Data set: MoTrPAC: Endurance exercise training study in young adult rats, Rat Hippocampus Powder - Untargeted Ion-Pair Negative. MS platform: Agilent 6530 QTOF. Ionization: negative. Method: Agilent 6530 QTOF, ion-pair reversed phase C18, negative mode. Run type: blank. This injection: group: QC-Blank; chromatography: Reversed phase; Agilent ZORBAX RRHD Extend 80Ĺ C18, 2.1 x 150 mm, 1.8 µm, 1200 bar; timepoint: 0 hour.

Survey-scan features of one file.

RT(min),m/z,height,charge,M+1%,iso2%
9.78,375.226,1.1e3,-,-,-
9.82,780.386,1.1e3,-,-,-
9.82,346.293,7.3e2,-,-,-
9.83,144.992,1.3e3,-,-,-
9.83,777.414,9.8e2,-,-,-
9.83,376.208,7.0e2,-,-,-
9.85,96.960,1.1e3,-,-,-
9.92,161.914,1.3e3,-,-,-
9.95,316.922,8.3e2,-,-,-
9.95,280.159,7.6e2,-,-,-
9.97,589.976,7.5e2,-,-,-
10.00,824.414,9.5e2,-,-,-
10.00,307.997,8.9e2,-,-,-
10.02,217.003,8.8e2,-,-,-
10.03,425.971,1.1e3,-,-,-
10.05,469.028,1.3e3,-,-,-
10.07,359.031,9.1e2,-,-,-
10.07,465.986,9.1e2,-,-,-
10.15,352.246,7.1e2,-,-,-
10.18,505.000,1.1e3,-,-,-
10.18,587.002,7.7e2,-,-,-
10.22,358.197,7.8e2,-,-,-
10.28,305.023,7.6e2,-,-,-
10.30,352.245,8.1e2,-,-,-
10.32,401.901,1.2e3,-,-,-
10.33,511.015,8.8e2,-,-,-
10.33,280.160,8.1e2,-,-,-
10.35,982.016,9.5e2,-,-,-
10.35,513.992,7.5e2,-,-,-
10.37,443.250,8.8e2,-,-,-
10.37,764.554,7.3e2,-,-,-
10.38,121.030,1.1e3,-,-,-
10.38,116.928,1.1e3,-,-,-
10.40,472.003,1.1e3,-,-,-
10.42,554.006,7.1e2,-,-,-
10.43,390.001,1.1e3,-,-,-
10.45,387.026,1.7e3,-,-,-
10.45,141.016,1.6e3,-,-,-
10.53,903.709,7.8e2,-,-,-
10.55,1038.017,1.1e3,-,-,-
10.57,395.883,7.5e2,-,-,-
10.58,905.746,1.2e3,-,-,-
10.58,735.792,1.2e3,-,-,-
10.58,565.834,9.8e2,-,-,-
10.60,231.943,1.7e3,-,-,-
10.60,225.927,1.4e3,-,-,-
10.60,650.812,1.3e3,-,-,-
10.60,820.768,1.2e3,-,-,-
10.60,953.040,9.7e2,-,-,-
10.67,255.233,1.4e3,-,-,-
10.67,1075.697,8.6e2,-,-,-
10.67,969.724,7.0e2,-,-,-
10.68,884.747,8.1e2,-,-,-
10.78,231.946,1.0e3,-,-,-
10.78,326.192,7.1e2,-,-,-
10.88,389.998,8.1e2,-,-,-
10.91,305.024,7.9e2,-,-,-
10.91,132.924,7.6e2,-,-,-
11.01,463.010,7.8e2,-,-,-
11.05,141.017,1.0e3,-,-,-
11.06,469.029,9.4e2,-,-,-
11.06,352.246,9.0e2,-,-,-
11.06,390.002,7.1e2,-,-,-
11.15,387.026,1.6e3,-,-,-
11.21,130.992,1.9e3,-,-,-
11.21,459.194,1.4e3,1,35,-
11.21,379.295,1.3e3,-,-,-
11.21,257.983,9.3e2,-,-,-
11.21,63.993,7.8e2,-,-,-
11.21,445.267,7.3e2,-,-,-
11.23,68.996,7.8e2,-,-,-
11.25,98.956,8.1e2,-,-,-
11.26,101.933,9.1e2,-,-,-
11.28,128.950,1.2e3,-,-,-
11.28,175.980,1.1e3,-,-,-
11.28,162.982,7.6e2,-,-,-
11.30,209.005,1.6e3,-,-,-
11.30,401.338,9.0e2,-,-,-
11.30,206.988,8.2e2,-,-,-
11.30,223.019,7.0e2,-,-,-
11.33,395.149,2.0e3,-,-,-
11.35,735.789,8.1e2,-,-,-
11.35,62.988,7.9e2,-,-,-
11.35,629.811,7.7e2,-,-,-
11.36,766.107,1.5e3,1,34,-
11.36,1038.018,1.5e3,1,34,-
11.36,328.198,1.3e3,-,-,-
11.36,868.062,1.1e3,-,-,-
11.36,1160.677,9.9e2,-,-,-
11.36,990.722,9.7e2,-,-,-
11.36,910.991,8.2e2,-,-,-
11.36,714.789,7.9e2,-,-,-
11.36,1139.678,7.0e2,-,-,-
11.38,1122.996,1.5e3,-,-,-
11.38,905.745,1.1e3,-,-,-
11.38,820.769,9.9e2,-,-,-
11.38,1075.700,8.1e2,-,-,-
11.38,1080.950,7.2e2,-,-,-
11.40,953.041,1.2e3,-,-,-
11.43,231.945,1.4e3,-,-,-
11.45,339.302,2.0e3,-,-,-
11.48,133.924,9.3e2,-,-,-
11.50,62.987,7.7e2,-,-,-
11.53,369.239,1.5e3,-,-,-
11.53,119.036,1.1e3,-,-,-
11.53,1137.013,9.2e2,-,-,-
11.53,682.438,7.5e2,-,-,-
11.55,882.079,2.1e3,-,-,-
11.55,797.101,1.7e3,-,-,-
11.55,712.125,1.5e3,-,-,-
11.55,627.148,8.7e2,-,-,-
11.56,967.056,1.2e3,-,-,-
11.58,1052.033,1.0e3,-,-,-
11.60,244.986,1.4e3,-,-,-
11.60,162.998,7.0e2,-,-,-
11.63,352.244,9.9e2,-,-,-
11.65,491.199,1.0e3,-,-,-
11.68,134.894,9.9e2,-,-,-
11.68,343.260,9.0e2,-,-,-
11.70,360.239,7.2e2,-,-,-
11.71,1122.993,1.2e3,-,-,-
11.71,463.009,7.3e2,-,-,-
11.75,420.307,7.7e2,-,-,-
11.80,485.335,1.5e3,-,-,-
11.80,486.336,8.9e2,-,-,-
11.80,444.007,8.3e2,-,-,-
11.80,441.032,7.6e2,-,-,-
11.83,259.000,1.9e3,-,-,-
11.83,62.986,8.2e2,-,-,-
11.83,554.006,7.5e2,-,-,-
11.85,375.277,9.4e2,-,-,-
11.86,444.010,8.0e2,-,-,-
11.91,180.989,1.9e3,-,-,-
11.91,868.063,1.1e3,-,-,-
11.95,346.297,8.3e2,-,-,-
11.95,192.988,7.0e2,-,-,-
11.96,276.991,1.7e3,-,-,-
11.96,99.926,1.1e3,-,-,-
11.96,175.981,8.4e2,-,-,-
11.98,509.191,2.1e3,-,-,-
11.98,291.007,1.0e3,-,-,-
11.98,225.995,8.3e2,-,-,-
12.00,328.198,1.1e3,-,-,-
12.03,420.308,8.6e2,-,-,-
12.05,982.019,7.6e2,-,-,-
12.05,677.995,7.4e2,-,-,-
12.05,214.181,7.0e2,-,-,-
12.06,255.232,1.9e3,-,-,-
12.08,474.980,1.5e3,-,-,-
12.08,593.018,1.2e3,-,-,-
12.08,285.254,1.1e3,-,-,-
12.08,223.019,9.2e2,-,-,-
12.08,212.994,7.6e2,-,-,-
12.10,551.031,1.8e3,-,-,-
12.10,554.005,1.3e3,-,-,-
12.10,392.974,1.3e3,-,-,-
12.10,595.994,1.2e3,-,-,-
12.10,636.013,1.0e3,-,-,-
12.10,633.032,9.5e2,-,-,-
12.10,753.982,9.3e2,-,-,-
12.10,556.982,8.9e2,-,-,-
12.10,677.928,8.9e2,-,-,-
12.10,631.967,8.1e2,-,-,-
12.11,507.976,2.1e3,-,-,-
12.11,669.005,2.0e3,-,-,-
12.11,629.993,1.8e3,-,-,-
12.11,674.956,1.5e3,-,-,-
12.11,63.993,1.5e3,-,-,-
12.11,671.981,1.5e3,-,-,-
12.11,592.953,1.5e3,-,-,-
12.11,510.950,1.2e3,-,-,-
12.11,628.999,9.9e2,-,-,-
12.11,386.957,9.8e2,-,-,-
12.11,751.007,9.7e2,-,-,-
12.11,709.020,9.6e2,-,-,-
12.11,553.941,8.0e2,-,-,-
12.11,549.965,7.6e2,-,-,-
12.11,713.972,7.3e2,-,-,-
12.13,662.990,2.1e3,-,-,-
12.13,705.981,1.2e3,-,-,-
12.13,744.996,1.2e3,-,-,-
12.13,459.972,1.2e3,-,-,-
12.13,550.964,1.2e3,-,-,-
12.13,310.904,1.1e3,-,-,-
12.13,565.837,1.1e3,-,-,-
12.13,710.991,8.6e2,-,-,-
12.13,720.971,8.5e2,-,-,-
12.13,598.968,8.5e2,-,-,-
12.13,546.019,8.4e2,-,-,-
12.13,711.997,8.3e2,-,-,-
12.13,787.979,7.5e2,-,-,-
12.13,829.971,7.2e2,-,-,-
12.15,665.964,1.8e3,-,-,-
12.15,340.997,1.6e3,-,-,-
12.15,541.974,1.6e3,-,-,-
12.15,623.977,1.5e3,-,-,-
12.15,301.981,1.5e3,-,-,-
12.15,703.003,1.5e3,-,-,-
12.15,501.958,1.5e3,-,-,-
12.15,744.989,1.4e3,-,-,-
